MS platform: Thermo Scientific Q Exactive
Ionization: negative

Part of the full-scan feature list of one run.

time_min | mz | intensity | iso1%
3.78 | 130.070 | 7.2e4 | -
3.78 | 217.878 | 5.4e4 | -
3.78 | 105.019 | 4.8e4 | -
3.79 | 212.090 | 4.7e5 | 10
3.79 | 155.071 | 1.1e5 | -
3.79 | 182.989 | 7.8e4 | -
3.79 | 110.036 | 6.0e4 | -
3.80 | 131.084 | 3.2e5 | -
3.80 | 149.047 | 1.2e5 | -
3.80 | 269.212 | 9.0e4 | -
3.80 | 207.945 | 6.4e4 | -
3.80 | 97.066 | 5.3e4 | -
3.80 | 316.921 | 4.8e4 | -
3.81 | 135.045 | 1.7e5 | -
3.81 | 100.946 | 8.3e4 | -
3.81 | 265.148 | 6.2e4 | -
3.81 | 170.080 | 6.0e4 | -
3.81 | 145.971 | 5.5e4 | -
3.81 | 204.970 | 5.1e4 | -
3.82 | 132.094 | 1.6e5 | 17
3.82 | 103.957 | 1.5e5 | -
3.82 | 231.943 | 1.4e5 | -
3.82 | 181.009 | 1.3e5 | -
3.82 | 148.906 | 8.7e4 | -
3.83 | 101.981 | 1.2e5 | -
3.83 | 140.964 | 7.8e4 | -
3.83 | 417.322 | 5.9e4 | -
3.83 | 85.974 | 5.8e4 | -
3.84 | 135.971 | 5.1e4 | -
3.84 | 188.046 | 5.0e4 | -
3.85 | 284.267 | 4.2e5 | -
3.85 | 146.908 | 2.2e5 | -
3.85 | 159.939 | 5.0e4 | -
3.86 | 214.022 | 1.6e5 | -
3.86 | 127.040 | 8.9e4 | -
3.86 | 226.075 | 7.5e4 | -
3.86 | 199.097 | 7.5e4 | -
3.86 | 147.963 | 7.1e4 | -
3.86 | 162.940 | 5.2e4 | -
3.87 | 99.006 | 2.2e5 | -
